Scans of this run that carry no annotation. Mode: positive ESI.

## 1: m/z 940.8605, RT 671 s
(59.063 1)
(100.113 1)
(322.351 1)
(573.487 1)
(575.499 1)
(591.568 4)
(593.585 2)
(594.588 1)
(595.598 1)
(599.506 4)
(601.518 23)
(603.530 1)
(617.588 1)
(619.600 1)
(625.518 1)
(627.533 1)
(639.575 1)
(641.585 7)
(643.602 29)
(645.617 6)
(667.603 1)
(923.842 15)
(937.830 1)
(940.853 100)

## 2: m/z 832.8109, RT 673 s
(257.247 2)
(533.527 38)
(535.542 100)
(559.542 65)
(561.557 33)
(815.774 6)
(832.806 90)

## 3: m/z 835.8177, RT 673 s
(258.249 1)
(533.525 3)
(534.531 3)
(534.553 2)
(535.538 15)
(536.544 16)
(537.548 23)
(538.550 18)
(550.487 4)
(559.542 5)
(560.546 10)
(561.484 3)
(561.552 16)
(562.484 2)
(562.551 16)
(563.485 1)
(563.568 4)
(564.511 3)
(564.566 6)
(575.500 2)
(576.490 2)
(587.580 1)
(589.597 1)
(652.587 6)
(715.453 1)
(748.490 1)
(776.587 9)
(835.818 100)

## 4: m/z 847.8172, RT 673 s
(184.074 6)
(547.469 20)
(547.544 24)
(548.472 37)
(548.547 42)
(549.483 30)
(549.563 5)
(550.487 58)
(550.555 9)
(563.538 9)
(565.552 33)
(573.485 31)
(573.561 4)
(574.489 65)
(574.563 5)
(575.501 51)
(575.572 14)
(576.503 100)
(576.575 32)
(577.512 9)
(591.565 23)
(601.514 10)
(602.521 23)
(605.551 4)
(661.612 7)
(662.612 76)
(789.616 8)
(830.724 19)

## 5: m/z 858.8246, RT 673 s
(559.542 71)
(561.557 100)
(585.558 5)
(587.573 8)
(841.796 16)
(858.821 78)

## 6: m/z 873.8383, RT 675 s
(59.063 5)
(184.073 49)
(185.075 5)
(573.485 30)
(573.561 14)
(574.490 60)
(574.562 29)
(575.500 62)
(575.577 20)
(576.505 100)
(576.575 42)
(577.517 4)
(578.519 6)
(591.569 12)
(593.580 4)
(599.502 20)
(600.506 41)
(601.517 28)
(602.520 66)
(617.591 4)
(619.604 3)
(688.632 11)
(815.700 3)
(838.735 4)
(856.744 37)
(856.813 8)
(869.781 3)
(870.963 4)

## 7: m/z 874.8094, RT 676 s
(184.073 2)
(263.237 3)
(265.253 2)
(573.485 2)
(575.501 100)
(576.505 3)
(577.517 59)
(601.518 69)
(602.522 2)
(603.533 32)
(689.643 41)
(857.753 13)

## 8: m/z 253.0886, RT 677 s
(59.063 47)
(88.937 2)
(114.953 4)
(116.969 78)
(134.978 7)
(152.990 3)
(195.036 100)
(253.089 13)

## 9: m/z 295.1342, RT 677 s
(116.968 57)
(134.979 8)
(152.989 3)
(195.036 100)
(196.041 3)
(237.083 100)
(295.135 5)

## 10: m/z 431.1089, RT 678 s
(116.968 20)
(134.979 4)
(195.036 73)
(237.083 100)
(431.112 7)

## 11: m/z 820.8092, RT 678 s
(257.246 1)
(521.459 6)
(521.527 36)
(523.472 5)
(533.526 2)
(535.542 8)
(547.470 13)
(547.543 62)
(549.487 16)
(549.557 47)
(561.559 5)
(575.501 11)
(575.574 14)
(635.588 2)
(762.599 2)
(803.783 3)
(820.808 100)

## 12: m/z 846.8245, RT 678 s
(257.248 2)
(547.467 4)
(547.543 42)
(549.474 3)
(549.559 94)
(561.559 4)
(573.478 3)
(573.559 57)
(575.504 4)
(575.574 32)
(601.518 5)
(661.610 20)
(829.729 3)
(829.795 4)
(846.816 100)

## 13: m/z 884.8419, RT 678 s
(535.547 10)
(559.544 1)
(561.557 3)
(585.559 12)
(587.505 1)
(587.577 43)
(589.589 6)
(599.515 1)
(611.575 3)
(867.814 12)
(884.835 100)

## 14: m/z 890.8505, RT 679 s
(549.486 2)
(563.539 4)
(575.503 23)
(577.517 3)
(589.552 10)
(591.569 100)
(593.585 88)
(603.533 13)
(605.547 2)
(617.585 65)
(619.601 30)
(645.616 4)
(873.823 22)
(890.843 80)

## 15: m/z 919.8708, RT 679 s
(59.063 10)
(576.496 4)
(577.513 7)
(578.512 5)
(579.526 3)
(602.523 5)
(603.529 10)
(604.531 13)
(605.537 3)
(607.561 33)
(617.571 4)
(617.592 4)
(618.587 28)
(619.590 59)
(620.595 100)
(621.603 80)
(622.609 57)
(635.594 3)
(644.595 6)
(645.610 13)
(646.605 16)
(647.623 5)
(648.608 3)
(832.589 12)
(837.671 5)
(902.846 35)
(908.772 3)
(908.799 3)

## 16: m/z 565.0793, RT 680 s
(116.968 3)
(195.036 27)
(268.949 4)
(310.999 5)
(329.008 13)
(353.044 3)
(371.055 100)
(565.084 10)

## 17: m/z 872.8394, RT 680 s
(184.074 21)
(263.236 3)
(265.254 2)
(573.560 72)
(575.574 100)
(577.521 3)
(599.503 22)
(601.519 34)
(687.627 5)
(855.738 7)
(855.811 18)

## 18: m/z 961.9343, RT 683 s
(575.502 8)
(576.501 15)
(577.518 5)
(578.520 6)
(603.531 28)
(604.535 47)
(605.547 5)
(606.550 10)
(631.562 3)
(632.567 6)
(633.579 3)
(634.579 6)
(659.594 7)
(660.599 17)
(661.610 49)
(662.614 100)
(663.625 5)
(664.624 15)
(687.625 7)
(688.629 19)
(689.639 4)
(690.645 8)
(879.737 5)
(944.868 6)

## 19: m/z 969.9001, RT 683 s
(88.079 6)
(599.499 6)
(600.510 8)
(619.592 5)
(619.626 7)
(620.609 17)
(627.535 17)
(628.534 25)
(630.538 7)
(630.576 9)
(642.571 5)
(643.585 15)
(643.615 8)
(644.597 19)
(644.627 15)
(646.624 21)
(654.573 4)
(669.617 32)
(670.617 78)
(671.632 29)
(672.639 100)
(674.642 29)
(674.690 4)
(775.545 5)
(884.801 5)
(952.872 98)
(965.837 39)
(965.912 9)

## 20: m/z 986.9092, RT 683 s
(575.501 5)
(601.516 18)
(603.530 15)
(629.549 1)
(631.565 2)
(659.595 2)
(685.611 2)
(687.624 42)
(689.639 21)
(713.638 5)
(715.654 2)
(969.881 4)
(986.904 100)

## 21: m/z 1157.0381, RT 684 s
(575.499 9)
(577.515 16)
(601.516 16)
(603.531 26)
(605.546 2)
(855.740 4)
(857.755 37)
(859.768 4)
(883.771 23)
(885.785 1)
(1140.010 7)
(1157.035 100)

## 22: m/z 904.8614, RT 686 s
(577.518 4)
(601.522 2)
(602.518 2)
(603.534 50)
(604.537 35)
(605.546 100)
(606.552 3)
(607.556 3)
(607.598 5)
(617.585 3)
(619.604 3)
(631.570 5)
(887.805 6)

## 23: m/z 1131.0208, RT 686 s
(263.238 1)
(549.482 1)
(551.509 2)
(573.478 1)
(575.504 11)
(577.515 25)
(579.528 1)
(601.516 7)
(603.533 6)
(605.552 1)
(713.624 1)
(829.742 1)
(831.741 9)
(857.753 30)
(859.777 1)
(885.783 1)
(892.849 1)
(1113.939 1)
(1113.995 4)
(1127.382 1)
(1131.017 100)

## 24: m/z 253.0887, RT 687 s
(59.063 44)
(88.937 3)
(114.953 3)
(116.969 76)
(134.979 8)
(152.989 3)
(195.037 100)
(253.090 10)

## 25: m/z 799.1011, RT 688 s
(217.018 64)
(393.038 4)
(411.047 100)
(587.057 3)
(605.073 29)
(799.103 16)

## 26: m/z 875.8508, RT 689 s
(59.063 3)
(263.238 2)
(265.253 3)
(574.486 2)
(575.503 58)
(575.572 18)
(576.505 100)
(576.577 33)
(577.519 34)
(578.522 60)
(593.590 4)
(601.518 37)
(602.522 75)
(603.533 15)
(604.537 31)
(619.601 5)
(689.641 6)
(690.646 60)
(840.753 2)
(858.759 20)
(872.964 2)

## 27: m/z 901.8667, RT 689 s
(59.063 3)
(600.514 3)
(601.518 51)
(602.522 100)
(603.533 25)
(604.537 48)
(619.602 4)
(866.764 2)
(884.777 18)

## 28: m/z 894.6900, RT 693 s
(146.983 1)
(207.999 1)
(552.511 1)
(553.512 1)
(577.520 2)
(578.525 5)
(579.526 4)
(592.575 2)
(593.583 11)
(594.589 24)
(595.592 26)
(597.485 1)
(606.545 1)
(607.562 1)
(619.602 6)
(620.604 21)
(621.606 28)
(622.627 1)
(623.630 1)
(649.640 1)
(689.637 2)
(711.628 6)
(809.647 1)
(829.653 1)
(835.616 9)
(877.849 9)
(894.693 100)

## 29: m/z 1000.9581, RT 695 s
(100.113 17)
(195.035 8)
(263.237 4)
(575.507 4)
(601.517 80)
(603.535 7)
(629.543 3)
(632.639 7)
(701.644 100)
(703.661 91)
(715.662 4)
(727.660 5)
(729.681 9)
(982.983 9)
(983.900 9)

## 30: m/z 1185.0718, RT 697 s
(575.502 2)
(577.515 4)
(601.518 6)
(603.531 28)
(605.548 11)
(629.548 1)
(631.560 2)
(857.745 1)
(883.772 11)
(885.786 35)
(887.803 3)
(911.800 6)
(1168.044 6)
(1185.067 100)

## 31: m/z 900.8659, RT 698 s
(599.504 3)
(601.518 100)
(602.521 3)
(603.532 50)
(603.605 3)
(883.768 16)

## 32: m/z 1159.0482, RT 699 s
(519.471 1)
(575.501 3)
(577.518 13)
(579.529 2)
(601.517 4)
(603.533 14)
(605.548 12)
(606.545 1)
(857.754 11)
(859.771 16)
(861.784 1)
(867.786 1)
(885.785 15)
(908.757 1)
(964.854 1)
(1142.032 7)
(1155.291 1)
(1159.050 100)

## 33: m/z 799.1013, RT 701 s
(217.018 59)
(393.036 3)
(411.047 100)
(587.060 4)
(605.074 34)
(799.098 18)

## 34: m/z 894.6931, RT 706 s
(551.502 4)
(565.548 3)
(579.533 13)
(593.584 49)
(607.565 3)
(621.617 100)
(689.635 2)
(711.623 9)
(835.616 14)
(877.854 15)
(894.691 86)

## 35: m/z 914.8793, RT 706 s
(59.063 10)
(559.542 4)
(587.571 8)
(589.591 9)
(601.514 6)
(603.522 1)
(613.588 2)
(615.532 7)
(615.606 51)
(617.554 6)
(617.624 41)
(641.630 3)
(643.640 6)
(827.549 2)
(854.730 2)
(855.812 1)
(856.736 2)
(894.818 1)
(897.792 1)
(897.861 10)
(911.895 3)
(914.882 100)

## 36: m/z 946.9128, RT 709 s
(577.519 2)
(603.534 4)
(605.550 9)
(619.601 21)
(631.564 4)
(645.615 27)
(647.632 100)
(673.646 14)
(929.887 13)
(946.910 67)

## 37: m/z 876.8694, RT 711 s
(575.501 8)
(575.574 4)
(576.506 7)
(577.517 100)
(577.585 10)
(578.522 4)
(579.527 7)
(602.521 4)
(603.533 68)
(603.603 6)
(605.546 4)
(605.622 2)
(691.649 7)
(859.769 5)

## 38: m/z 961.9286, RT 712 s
(59.064 4)
(100.112 2)
(604.531 2)
(620.568 2)
(633.615 2)
(648.622 2)
(661.650 2)
(662.605 2)
(662.647 3)
(674.651 1)
(689.628 1)
(689.657 2)
(837.702 2)
(857.651 2)
(874.656 2)
(879.737 55)
(903.738 4)
(926.779 2)
(944.805 2)
(951.861 1)
(961.917 100)

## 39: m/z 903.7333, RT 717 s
(601.517 4)
(602.521 8)
(603.533 53)
(604.537 100)
(605.544 4)
(606.549 7)
(886.791 6)

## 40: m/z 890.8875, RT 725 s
(59.063 4)
(533.526 6)
(535.544 4)
(547.545 2)
(561.562 14)
(563.575 5)
(575.509 2)
(577.515 3)
(589.523 2)
(589.588 19)
(590.516 2)
(591.533 30)
(591.606 63)
(602.520 2)
(603.533 16)
(604.535 2)
(605.549 4)
(617.546 3)
(617.622 23)
(619.635 15)
(705.658 3)
(803.557 8)
(873.859 2)
(890.884 100)

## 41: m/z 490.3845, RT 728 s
(55.057 2)
(83.088 5)
(100.113 65)
(116.970 4)
(134.979 2)
(195.036 31)
(196.039 12)
(237.082 30)
(238.087 30)
(295.135 2)
(296.139 7)
(395.230 4)
(432.114 8)
(455.331 5)
(490.388 100)

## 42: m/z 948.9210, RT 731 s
(88.077 2)
(563.542 3)
(577.518 2)
(579.534 1)
(591.569 5)
(603.540 1)
(605.551 5)
(619.601 19)
(621.616 19)
(633.576 4)
(647.632 30)
(649.646 41)
(661.612 3)
(675.662 23)
(689.644 1)
(866.657 4)
(866.717 1)
(888.611 1)
(931.902 9)
(948.909 100)

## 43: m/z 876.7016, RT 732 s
(575.502 6)
(576.506 7)
(577.517 100)
(578.521 4)
(579.527 6)
(602.521 4)
(603.533 63)
(605.544 4)
(691.646 10)
(859.771 4)

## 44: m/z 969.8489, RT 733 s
(59.063 3)
(88.078 2)
(577.522 5)
(603.529 3)
(603.559 2)
(639.214 1)
(775.521 2)
(775.619 2)
(823.511 1)
(823.549 1)
(851.551 2)
(851.716 2)
(853.730 2)
(870.625 2)
(884.524 2)
(884.769 4)
(884.809 2)
(906.538 2)
(907.552 2)
(909.584 1)
(909.651 3)
(909.779 6)
(910.562 1)
(910.588 1)
(911.774 1)
(933.562 2)
(952.898 2)
(969.853 100)

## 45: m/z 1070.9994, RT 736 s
(575.501 7)
(603.532 17)
(771.719 40)
(773.734 2)
(797.734 3)
(799.751 6)
(1053.975 3)
(1071.000 100)

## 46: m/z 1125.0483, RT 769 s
(601.517 18)
(603.533 1)
(825.768 23)
(827.782 18)
(1090.013 1)
(1108.022 5)
(1121.433 1)
(1125.049 100)

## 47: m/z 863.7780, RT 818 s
(59.063 3)
(563.501 4)
(564.505 8)
(566.525 1)
(576.503 3)
(577.516 2)
(577.534 1)
(578.523 3)
(578.543 1)
(589.513 5)
(590.521 4)
(592.538 1)
(603.539 1)
(604.521 1)
(604.552 1)
(678.636 5)
(690.637 4)
(741.840 1)
(776.527 6)
(781.620 1)
(803.467 1)
(846.738 2)
(863.782 100)

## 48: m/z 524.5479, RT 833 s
(330.332 1)
(339.288 2)
(436.452 12)
(450.466 4)
(453.478 1)
(507.420 1)
(507.523 13)
(524.551 100)

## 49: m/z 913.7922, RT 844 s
(59.063 6)
(223.970 1)
(487.307 1)
(525.537 1)
(543.315 2)
(544.313 3)
(556.356 1)
(566.217 1)
(631.343 2)
(719.702 1)
(825.578 1)
(826.490 1)
(826.567 16)
(826.628 1)
(828.563 1)
(850.471 2)
(851.677 1)
(853.502 1)
(853.549 1)
(853.584 3)
(853.682 2)
(853.722 1)
(910.680 1)
(910.858 1)
(911.794 1)
(913.794 100)

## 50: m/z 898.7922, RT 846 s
(184.072 1)
(207.998 3)
(263.236 1)
(597.479 1)
(599.502 25)
(601.517 36)
(603.527 3)
(691.651 1)
(713.637 3)
(811.534 1)
(811.602 2)
(838.689 1)
(838.875 1)
(863.738 1)
(881.581 2)
(881.759 12)
(898.782 100)

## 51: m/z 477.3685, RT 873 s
(59.063 46)
(116.965 7)
(133.087 3)
(195.036 45)
(217.019 19)
(223.026 9)
(237.081 7)
(241.104 11)
(254.893 5)
(259.065 4)
(269.037 8)
(283.140 3)
(283.172 6)
(283.227 8)
(314.990 11)
(356.962 2)
(356.998 7)
(372.920 3)
(372.975 5)
(372.991 3)
(416.931 4)
(416.955 4)
(416.989 12)
(417.052 36)
(417.163 11)
(460.280 6)
(477.368 100)

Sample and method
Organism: Mus musculus
This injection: genotype: ob/+ heterozygote; time: 36 weeks of age; material: sciatic nerve; method: QTOF positive mode; strain: BTBR; treatment: high-fat diet (54% kcal lard)
Data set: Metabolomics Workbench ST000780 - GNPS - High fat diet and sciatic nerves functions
